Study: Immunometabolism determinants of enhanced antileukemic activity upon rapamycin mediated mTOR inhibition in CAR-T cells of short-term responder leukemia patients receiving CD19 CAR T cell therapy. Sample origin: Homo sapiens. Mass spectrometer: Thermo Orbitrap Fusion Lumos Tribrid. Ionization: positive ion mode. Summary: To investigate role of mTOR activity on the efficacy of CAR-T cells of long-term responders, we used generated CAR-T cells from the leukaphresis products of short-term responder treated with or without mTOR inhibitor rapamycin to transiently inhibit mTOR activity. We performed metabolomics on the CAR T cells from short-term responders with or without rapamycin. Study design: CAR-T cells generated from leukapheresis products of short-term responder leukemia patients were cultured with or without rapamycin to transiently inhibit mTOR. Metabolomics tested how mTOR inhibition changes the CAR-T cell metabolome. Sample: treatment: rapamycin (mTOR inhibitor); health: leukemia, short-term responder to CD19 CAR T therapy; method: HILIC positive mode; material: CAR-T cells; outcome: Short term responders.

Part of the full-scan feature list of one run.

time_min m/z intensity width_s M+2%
6.89 99.044 1.5e5 65 -
6.89 94.065 1.4e5 51 -
6.89 143.082 1.3e5 28 -
6.89 137.071 1.3e5 39 -
6.90 178.071 7.4e5 78 -
6.90 154.061 1.4e5 41 -
6.91 102.123 2.3e5 6 -
6.92 87.055 4.2e5 2 -
6.92 178.123 1.5e5 18 -
6.93 551.503 1.4e5 14 -
6.94 139.123 9.3e5 23 -
6.94 95.060 4.5e5 31 -
6.94 272.186 1.9e5 25 -
6.94 270.145 1.9e5 23 -
6.94 152.107 1.5e5 45 -
6.94 100.039 1.2e5 36 -
6.94 131.118 1.2e5 45 -
6.95 75.100 9.9e5 4 -
6.95 81.045 7.1e5 5 -
6.95 262.086 1.5e5 57 -
6.96 121.966 1.2e6 18 -
6.96 144.989 3.1e5 9 -
6.96 163.123 1.6e5 31 -
6.96 186.160 1.5e5 16 -
6.96 242.284 1.5e5 13 -
6.96 205.004 1.3e5 56 -
6.96 318.300 1.3e5 18 -
6.97 134.096 1.8e5 32 -
6.97 196.181 1.4e5 47 -
6.97 205.170 1.2e5 19 -
6.98 97.076 6.6e5 36 -
6.98 74.099 3.3e5 5 -
6.98 224.176 1.9e5 47 -
6.98 150.112 1.5e5 11 -
6.98 140.046 1.3e5 11 -
6.99 101.107 5.8e5 19 -
6.99 137.107 4.9e5 22 -
6.99 186.993 2.1e5 30 -
6.99 99.092 1.3e5 20 -
7.00 88.051 1.1e6 7 -
7.00 247.167 1.1e6 25 -
7.00 75.100 8.5e5 3 -
7.00 141.066 2.2e5 38 -
7.00 817.707 1.3e5 7 -
7.01 202.217 9.5e5 309 -
7.01 102.131 5.4e5 18 -
7.01 122.081 2.8e5 70 -
7.01 341.182 1.4e5 37 -
7.02 144.985 3.4e5 3 -
7.02 85.028 1.4e5 22 -
7.03 228.020 9.7e5 91 -
7.03 787.668 5.1e5 12 23
7.03 196.144 3.5e5 40 -
7.03 121.084 3.1e5 21 -
7.03 114.066 2.3e5 21 -
7.03 811.668 2.3e5 10 -
7.03 785.653 1.6e5 13 -
7.03 72.081 1.5e5 32 -
7.03 153.102 1.3e5 23 -
7.03 141.102 1.3e5 36 -
7.04 705.587 1.5e6 16 9
7.04 815.697 7.9e5 16 -
7.04 184.073 4.1e5 18 -
7.04 248.170 1.3e5 20 -
7.05 123.055 1.4e5 25 -
7.05 799.669 1.3e5 11 -
7.05 165.983 1.2e5 43 -
7.05 129.102 1.2e6 10 -
7.05 102.133 3.6e5 8 -
7.05 725.557 1.3e5 13 -
7.06 73.076 6.0e5 20 -
7.06 90.091 2.5e5 12 -
7.06 104.107 1.9e5 31 -
7.06 304.300 1.5e5 45 -
7.06 717.590 1.4e5 20 -
7.06 236.176 1.3e5 24 -
7.07 86.096 6.7e5 7 -
7.07 127.087 4.7e5 11 -
7.07 106.065 1.8e5 10 -
7.07 759.637 1.6e5 13 -
7.07 268.264 1.3e5 14 -
7.08 182.165 4.6e5 8 -
7.08 731.606 3.4e5 18 -
7.08 675.543 2.5e5 28 -
7.08 371.327 2.1e5 9 -
7.08 197.165 2.1e5 9 -
7.08 262.191 1.9e5 5 -
7.08 546.488 1.9e5 9 -
7.08 123.092 1.4e5 12 -
7.09 88.076 1.1e6 4 -
7.09 115.087 7.1e5 5 -
7.09 170.129 4.5e5 6 -
7.09 119.126 4.4e5 9 -
7.09 145.097 1.9e5 6 -
7.09 110.060 1.6e5 25 -
7.09 401.207 1.2e5 5 -
7.10 102.132 4.5e5 25 -
7.10 106.065 2.1e5 5 -
7.10 75.055 2.0e5 10 -
7.10 106.069 1.5e5 7 -
